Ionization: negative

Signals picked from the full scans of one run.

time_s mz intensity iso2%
897 120.900 7.1e0 -
897 485.288 2.5e1 -
897 263.169 1.4e1 -
898 925.234 1.5e1 -
898 172.866 1.9e1 -
899 208.831 1.7e1 -
899 234.813 1.7e1 -
899 210.827 1.1e1 -
899 178.861 5.7e0 -
900 112.985 1.8e1 -
900 162.842 9.1e0 -
901 770.543 6.2e0 -
901 274.793 2.0e1 -
901 705.481 9.1e0 -
902 707.469 2.1e1 -
902 485.283 3.1e1 -
903 234.820 2.5e1 -
903 174.871 2.3e1 -
904 102.941 1.7e1 -
904 273.802 9.1e0 -
904 299.788 1.3e1 -
904 127.931 8.1e0 -
904 128.932 5.6e0 -
905 406.267 2.2e1 -
905 170.835 1.3e1 -
906 184.867 1.8e1 -
907 183.858 1.3e1 -
907 796.508 1.3e1 -
908 191.856 1.0e1 -
908 390.701 1.2e1 -
908 278.797 1.2e1 -
908 821.471 8.1e0 -
909 210.823 1.5e1 -
909 241.789 1.1e1 -
910 293.187 3.2e1 -
910 457.324 1.4e1 -
911 174.865 3.3e1 -
911 128.928 9.1e0 -
911 397.241 8.2e0 -
911 272.791 3.1e1 -
911 421.233 2.1e1 -
911 641.432 1.5e1 -
913 217.857 1.6e1 -
914 208.825 1.9e1 -
914 408.685 1.1e1 -
914 299.779 2.0e1 -
914 176.863 1.7e1 -
914 390.725 1.1e1 -
914 267.787 9.1e0 -
915 310.754 1.8e1 -
915 118.903 1.4e1 -
915 407.271 1.2e1 -
916 481.348 1.1e1 -
916 306.751 1.5e1 -
916 135.897 1.3e1 -
917 374.720 2.0e1 -
917 222.842 1.2e1 -
917 412.702 8.1e0 -
917 816.481 6.1e0 -
917 308.756 2.2e1 -
918 174.868 3.2e1 -
918 198.865 1.4e1 -
918 274.793 2.6e1 -
918 925.245 1.7e1 -
919 713.175 2.9e1 -
920 283.789 1.6e1 -
920 141.928 1.1e1 -
921 118.930 2.7e1 -
921 376.713 1.6e1 -
921 167.868 1.4e1 -
921 714.167 1.3e1 -
921 102.938 1.8e1 -
922 176.859 1.9e1 -
922 234.816 1.9e1 -
922 183.855 1.2e1 -
922 178.859 7.6e0 -
922 208.829 1.9e1 -
922 479.373 1.6e1 -
923 293.182 3.0e1 -
924 465.321 2.2e1 -
924 691.549 1.0e1 -
924 390.709 1.4e1 -
925 201.855 2.8e1 -
925 713.184 2.6e1 -
925 118.927 3.1e1 -
925 283.784 2.1e1 -
925 486.285 1.1e1 -
926 263.166 1.5e1 -
926 198.863 1.4e1 -
926 395.264 2.0e1 -
926 306.745 1.3e1 -
926 297.789 1.2e1 -
926 312.768 1.1e1 -
927 284.788 1.0e1 -
927 585.355 1.9e1 -
928 102.936 1.5e1 -
928 275.790 1.1e1 -
929 174.865 2.9e1 -
929 272.795 2.0e1 -
929 809.500 1.0e1 -
930 796.553 2.1e1 -
930 172.866 1.6e1 -
931 627.433 2.9e1 -
931 374.713 2.4e1 -
931 410.670 1.2e1 -
931 300.778 9.1e0 -
932 293.184 3.0e1 -
932 174.864 3.0e1 -
932 471.343 9.1e0 -
932 192.842 8.1e0 -
933 925.223 2.0e1 -
933 457.322 1.4e1 -
933 343.714 9.1e0 -
933 127.928 8.6e0 -
933 297.781 7.1e0 -
934 123.905 1.4e1 -
935 707.462 1.4e1 -
935 741.498 1.3e1 -
936 308.748 2.2e1 -
936 118.930 2.6e1 -
936 208.830 1.7e1 -
937 284.787 1.4e1 -
937 481.337 1.1e1 -
938 184.866 2.4e1 -
938 381.280 2.0e1 -
938 925.249 1.7e1 -
938 667.476 1.0e1 -
939 273.790 1.5e1 -
940 406.279 2.6e1 -
940 451.324 1.4e1 -
940 705.468 9.1e0 -
940 292.782 1.2e1 -
941 234.824 3.3e1 -
941 272.796 2.2e1 -
941 853.470 1.2e1 -
942 267.798 1.0e1 -
942 479.352 1.0e1 -
943 201.856 3.2e1 -
943 376.721 1.0e1 -
943 708.485 7.1e0 -
944 308.753 2.6e1 -
944 407.259 1.6e1 -
944 263.166 1.5e1 -
944 310.754 1.6e1 -
944 135.899 1.3e1 -
944 505.198 1.1e1 -
944 385.713 8.9e0 -
944 172.862 8.0e0 -
945 961.619 2.4e1 -
945 343.721 1.1e1 -
946 985.616 1.3e1 -
946 395.273 1.1e1 -
947 272.789 2.0e1 -
947 208.830 1.7e1 -
947 339.210 1.2e1 -
947 531.125 1.1e1 -
948 293.185 3.2e1 -
948 102.933 1.8e1 -
948 210.818 1.5e1 -
948 381.262 5.3e0 -
948 306.762 1.2e1 -
949 308.759 2.0e1 -
949 403.171 1.2e1 -
949 614.402 1.1e1 -
949 222.844 1.0e1 -
949 118.928 2.6e1 -
949 407.273 1.3e1 -
950 234.822 2.6e1 -
950 481.341 1.8e1 -
950 769.521 1.6e1 -
950 806.607 1.1e1 -
951 406.272 3.2e1 -
951 357.159 2.5e1 -
951 451.339 2.1e1 -
951 913.593 3.2e1 -
951 962.598 1.2e1 -
951 429.096 1.0e1 -
951 641.440 9.1e0 -
951 421.227 6.1e0 -
952 409.276 2.7e1 -
953 274.790 2.2e1 -
953 407.268 1.4e1 -
953 141.932 8.1e0 -
953 201.861 3.1e1 -
953 172.870 1.3e1 -
953 126.931 7.1e0 -
954 293.181 3.2e1 -
954 184.865 3.0e1 -
954 183.859 1.8e1 -
954 277.144 6.1e0 -
955 451.336 1.3e1 -
955 169.883 1.2e1 -
955 135.896 1.1e1 -
955 713.183 2.3e1 -
955 806.619 1.1e1 -
955 222.845 9.6e0 -
956 805.647 1.7e1 -
956 375.713 8.1e0 -
956 135.890 8.6e0 -
957 217.863 1.4e1 -
